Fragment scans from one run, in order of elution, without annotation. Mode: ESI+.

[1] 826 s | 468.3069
strong (>30%): 468.3065
medium (5-30%): 446.3244 339.2271

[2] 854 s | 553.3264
strong (>30%): 553.3259
medium (5-30%): 535.3148 536.3192
weak (<5%): 401.2085

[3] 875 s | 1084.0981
strong (>30%): 553.3277 554.3307
medium (5-30%): 491.3256 555.3325 492.3288 535.3162
weak (<5%): 509.3362 536.3192

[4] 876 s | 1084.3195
strong (>30%): 553.3278 554.3312
medium (5-30%): 491.3262 535.3161 555.3332

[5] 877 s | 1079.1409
strong (>30%): 553.3277
medium (5-30%): 554.3303 491.3261 495.3234 535.3173
weak (<5%): 509.3364

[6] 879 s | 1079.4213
strong (>30%): 553.3268
medium (5-30%): 554.3301 491.3264 535.3166 495.3228
weak (<5%): 492.3300 555.3304

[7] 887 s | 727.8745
strong (>30%): 586.5173 568.5067 587.5195
medium (5-30%): 362.3045 559.5056 569.5108 550.4943 302.2832 588.5239 285.2583 266.2473 551.4965 700.5256 207.2102 286.2596
weak (<5%): 561.5207 589.5270 570.5188 648.4722 292.2631 666.4789 560.5058 257.2251

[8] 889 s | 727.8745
strong (>30%): 586.5176 587.5221 568.5078
medium (5-30%): 559.5077 285.2570 302.2829 569.5099 362.3049 550.4944 551.4984 570.5134 588.5252 292.2632 560.5095 266.2477 362.2459 649.4714 589.5317 666.4819
weak (<5%): 713.5157 318.2800 249.2210 561.5176 700.5255 691.5098 344.2952 648.4763

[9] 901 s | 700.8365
strong (>30%): 559.5060 560.5100
medium (5-30%): 541.4498 561.5129 542.4537 306.2781 554.4877 572.4984 279.2694 555.4930

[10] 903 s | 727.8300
strong (>30%): 586.5177 587.5205 377.2645 568.5062
medium (5-30%): 569.5111 285.2574 302.2830 362.3033 559.5070 588.5252 550.4963 286.2615 292.2610 266.2482 589.5325 363.3015 344.2927 207.2110 378.2645 337.2715 570.5200
weak (<5%): 513.3323 541.4507

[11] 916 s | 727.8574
strong (>30%): 586.5171 587.5204 568.5067
medium (5-30%): 285.2569 569.5106 559.5065 588.5279 362.3027 302.2825 550.4968 266.2470 666.4833 701.5233 709.5250 286.2607 249.2180 292.2657 570.5182 344.2979 538.4942 700.5234 589.5320
weak (<5%): 560.5048 551.4990 363.3069 552.5040 304.3009

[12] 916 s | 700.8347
strong (>30%): 559.5054 560.5092
medium (5-30%): 573.5066 279.2668 561.5167 572.5034 306.2782
weak (<5%): 554.4962 562.5166 586.5172

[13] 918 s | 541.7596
strong (>30%): 337.2637 338.2649
weak (<5%): 339.2700

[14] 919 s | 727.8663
strong (>30%): 586.5159 587.5213 568.5076
medium (5-30%): 569.5086 285.2581 550.4962 362.3037 588.5250 302.2831 570.5179 559.5063 289.7230 344.2950 292.2627 551.4987 363.3061 709.5262 560.5153
weak (<5%): 561.5214

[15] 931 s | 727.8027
strong (>30%): 586.5170 587.5204 568.5066
medium (5-30%): 588.5300 362.3039 285.2569 302.2834 550.4964 569.5109 589.5335 559.5056 570.5197 286.2617 551.4968 266.2461 648.4694 709.5256 303.2864 590.5559 344.2933 560.5122
weak (<5%): 292.2607 571.5211 442.2695 700.5245 666.4852 688.5236 195.0048

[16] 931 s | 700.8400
strong (>30%): 559.5070 560.5098
medium (5-30%): 306.2771 573.5056 562.5190 561.5102 572.5038 279.2672 586.5204
weak (<5%): 395.2563 536.4796 554.4949

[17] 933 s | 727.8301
strong (>30%): 586.5170 587.5208 568.5071 588.5284
medium (5-30%): 285.2576 559.5059 569.5092 362.3046 302.2824 550.4996 570.5161 551.4980 266.2485 589.5364 666.4865
weak (<5%): 363.3071 303.2843 709.5256 561.5228 552.5081 664.3919 292.2638 286.2633 700.5191

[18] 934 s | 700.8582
strong (>30%): 559.5064 560.5101
medium (5-30%): 561.5107 572.5002 279.2669 555.4971 306.2776 586.5169
weak (<5%): 554.4923 588.5290

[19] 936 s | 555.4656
strong (>30%): 555.4648
weak (<5%): 351.2766

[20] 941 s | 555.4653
strong (>30%): 555.4648 351.2780
medium (5-30%): 352.2829
weak (<5%): 205.1959 353.2832

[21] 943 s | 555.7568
strong (>30%): 351.2782 352.2814
medium (5-30%): 353.2823

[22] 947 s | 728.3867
strong (>30%): 586.5165 588.5321 568.5056 587.5201 570.5217
medium (5-30%): 589.5355 362.3049 569.5115 550.4940 571.5250 559.5055 285.2555 363.3083 292.2641 302.2838 304.2992 552.5131 710.5278 266.2488 551.4996 303.2849 364.3190 561.5162 648.4788
weak (<5%): 207.2088 590.5406 286.2629 572.5285

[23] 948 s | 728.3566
strong (>30%): 586.5177 588.5318 587.5206 568.5069 570.5200 589.5352
medium (5-30%): 285.2577 362.3031 302.2836 569.5108 550.4965 304.2996 559.5052 207.2104 551.4994 571.5221 363.3098 344.2913 552.5074 590.5422 709.5256 292.2621 286.2589 287.2744 711.5380 561.5224 560.5134 362.2449

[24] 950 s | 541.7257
strong (>30%): 337.2627
medium (5-30%): 338.2649 200.1297 349.2680
weak (<5%): 205.1976

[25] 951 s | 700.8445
strong (>30%): 559.5058 560.5101
medium (5-30%): 306.2772 541.4495 573.5071 561.5123 572.5053 542.4521 697.5646 279.2676 574.5131 263.2377
weak (<5%): 698.5649 562.5204 261.2594

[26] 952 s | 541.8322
strong (>30%): 337.2632
medium (5-30%): 338.2662 200.1304 205.1954

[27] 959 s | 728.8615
strong (>30%): 588.5327 586.5176 570.5214 587.5207 589.5367 568.5066
medium (5-30%): 362.3037 569.5098 285.2568 304.3003 302.2846 552.5128 571.5284 559.5045 266.2461 553.5127 550.4979 590.5410 364.3202 572.5264 308.2576 287.2691 292.2628 344.2952 551.5007 207.2106 711.5377 363.3072

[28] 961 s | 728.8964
strong (>30%): 588.5317 586.5174 570.5217 587.5200 589.5358 362.3042 568.5071
medium (5-30%): 304.3000 559.5054 569.5112 285.2571 571.5266 590.5381 552.5095 302.2823 207.2107 550.4958 660.5305 363.3068 292.2644 572.5262 266.2491 344.2920 286.2605 709.5282 553.5150 364.3214
weak (<5%): 560.5078

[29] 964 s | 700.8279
strong (>30%): 559.5059 560.5089
medium (5-30%): 660.5305 572.5002 561.5162 306.2771 279.2667 555.4917 636.5351
weak (<5%): 562.5108 321.2762 661.5380

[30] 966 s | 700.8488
strong (>30%): 559.5056 560.5089
medium (5-30%): 660.5303 561.5165 306.2788 562.5178 279.2644
weak (<5%): 572.4957 573.5021 307.2848 574.5187

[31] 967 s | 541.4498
strong (>30%): 541.4494
medium (5-30%): 337.2641
weak (<5%): 338.2620

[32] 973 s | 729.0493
strong (>30%): 588.5328 586.5174 589.5356 570.5212 587.5187
medium (5-30%): 571.5259 568.5066 362.3053 304.2983 285.2568 552.5114 559.5094 302.2829 569.5092 550.4963 292.2628 590.5406 561.5206 553.5159 344.2945 364.3197 266.2472 618.4929 286.2609 711.5364 551.4993 540.5098 709.5240

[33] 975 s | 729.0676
strong (>30%): 588.5326 586.5177 570.5222 589.5360 587.5209 362.3032
medium (5-30%): 568.5065 571.5255 304.2982 552.5102 285.2563 559.5096 569.5099 550.4976 590.5375 287.2700 553.5141 266.2473 660.5275 711.5380 207.2121 363.3072 305.3023 560.5104 302.2842 249.2204 668.5007 364.3185

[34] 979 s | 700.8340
strong (>30%): 559.5060 560.5086
medium (5-30%): 306.2783 561.5124 660.5299 279.2664 438.2945 572.5018 574.5152 554.4922 661.5345
weak (<5%): 637.5239 395.2538

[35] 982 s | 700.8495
strong (>30%): 559.5065 560.5100
medium (5-30%): 660.5300 306.2766 561.5146 574.5156 573.5055 661.5316 572.5001
weak (<5%): 556.5076 263.2368 636.5259

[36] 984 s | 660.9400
strong (>30%): 617.4865 618.4930 395.2554
medium (5-30%): 279.2678 280.2706 281.2835 619.4937 396.2597 261.2574 263.2730 519.5085 297.2780
weak (<5%): 521.4873 221.2280 193.1939 253.2537 173.0211 636.5336 180.0399

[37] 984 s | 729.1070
strong (>30%): 588.5327 586.5161 570.5219 589.5365 362.3048
medium (5-30%): 587.5211 568.5078 304.2992 552.5117 571.5260 285.2563 559.5075 569.5117 590.5380 344.2946 292.2629 266.2471 550.4967 302.2850 553.5146 711.5453 363.3069 207.2102 305.3044 617.4850
weak (<5%): 561.5218 551.5002 288.2777

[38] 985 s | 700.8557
strong (>30%): 559.5060 560.5106
medium (5-30%): 574.5189 573.5046 588.5297 561.5134 572.5054 575.5148 569.4962 589.5352
weak (<5%): 279.2667 556.5079

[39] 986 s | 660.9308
strong (>30%): 617.4877 279.2676 618.4917
medium (5-30%): 395.2530 261.2572 280.2711 263.2729 281.2812 297.2784 173.0221 221.2265 619.4956 396.2562 519.5116
weak (<5%): 235.2420 239.2399

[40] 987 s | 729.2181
strong (>30%): 588.5327 570.5223 586.5168 589.5371
medium (5-30%): 362.3046 304.2998 568.5056 571.5243 285.2578 587.5214 552.5125 569.5101 711.5402 590.5386 553.5137 660.5331 292.2630 344.2944 550.4953 559.5042 305.3033 302.2838 712.5463 207.2086 363.3091 561.5224 661.5341 709.5219

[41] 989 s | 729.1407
strong (>30%): 588.5318 586.5177 570.5225 589.5370 362.3044
medium (5-30%): 568.5067 587.5197 304.2993 571.5262 552.5110 285.2556 660.5320 559.5056 590.5410 302.2837 591.4966 569.5080 668.5004 363.3060 553.5143 292.2627 344.2932 572.5272 308.2554 550.4961 305.3040 650.4891 266.2481

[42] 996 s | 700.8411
strong (>30%): 559.5070 560.5101
medium (5-30%): 561.5167 573.5051 306.2781 572.4969 261.2563 348.2903 279.2709 562.5220
weak (<5%): 395.2520

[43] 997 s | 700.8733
strong (>30%): 559.5067
medium (5-30%): 560.5095 660.5295 572.5027 661.5314 279.2679 574.5150 561.5151 349.2910
weak (<5%): 573.5032 554.4865 306.2772 536.4794

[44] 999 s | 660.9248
strong (>30%): 617.4881 618.4913 395.2533 279.2683
medium (5-30%): 173.0211 263.2720 281.2811 180.0425 280.2717 297.2768 396.2572 619.4955 205.1932 261.2569 521.4896 377.2444 520.5139
weak (<5%): 519.5120 153.1628 221.2261 163.1483 253.2521

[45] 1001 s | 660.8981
strong (>30%): 617.4881 618.4926 395.2544 279.2680
medium (5-30%): 261.2567 619.4938 396.2598 281.2828 297.2787 263.2748 173.0211 377.2435 221.2297 180.0414 519.5111 280.2697 299.2900 193.1940 282.2859 165.1637
weak (<5%): 521.4882 239.2352

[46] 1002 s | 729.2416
strong (>30%): 588.5325 570.5223 586.5173 589.5369
medium (5-30%): 304.2993 587.5201 362.3040 571.5250 285.2576 552.5106 568.5046 559.5074 590.5403 344.2941 550.4907 364.3166 553.5150 266.2460 569.5095 302.2829 292.2614 561.5225 363.3044
weak (<5%): 287.2732 572.5300 711.5408 305.3039 617.4878

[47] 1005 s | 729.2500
strong (>30%): 588.5325 586.5172 570.5214 589.5358
medium (5-30%): 304.2999 587.5215 362.3033 568.5067 552.5114 285.2570 571.5263 550.4978 305.3017 559.5063 590.5389 363.3085 266.2492 302.2840 569.5068 287.2726 344.2924
weak (<5%): 668.4951 207.2124 711.5408 591.5476 553.5135 524.5163 292.2643

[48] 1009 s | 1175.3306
strong (>30%): 660.5298 617.4872 661.5333
medium (5-30%): 618.4918 279.2686 1049.9731 1049.6309 619.4971 662.5380 1050.3002 1049.2955
weak (<5%): 395.2557 636.5297

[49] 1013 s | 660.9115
strong (>30%): 617.4881 279.2682 618.4916 395.2542
medium (5-30%): 173.0213 619.4946 261.2574 280.2686 281.2809 297.2784 396.2576 520.5124 180.0422 650.5068 636.5341 263.2748 235.2443 377.2410 220.2050 562.5545 521.4904
weak (<5%): 519.5109 193.1935

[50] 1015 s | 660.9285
strong (>30%): 617.4880 279.2674 618.4910 395.2554
medium (5-30%): 263.2730 173.0210 297.2778 519.5142 377.2437 619.4946 650.5078 280.2724 396.2562 180.0414 521.4916 397.2717 636.5278 261.2597 221.2266 281.2809
weak (<5%): 622.5103

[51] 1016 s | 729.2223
strong (>30%): 588.5333 570.5223 586.5174 589.5352 362.3036
medium (5-30%): 304.2987 571.5260 568.5070 552.5118 587.5220 569.5094 363.3069 302.2831 266.2462 553.5146 344.2942 590.5426 559.5075 287.2729 305.3038 668.4971 711.5418 550.4943 285.2560 292.2619 572.5317 709.5253 561.5231

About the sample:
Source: Sorangium cellulosum
Instrument: maXis 4G
Sample: medium: A medium; extract: culture extract; strain: So ce38; method: auto-MS2
Data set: Sorangium cellulosum So ce38 and So ceGT47, various media, auto-MS2 and SPL-MS2
Keywords: myxobacteria, Sorangium cellulosum, SPL-MS2
Repository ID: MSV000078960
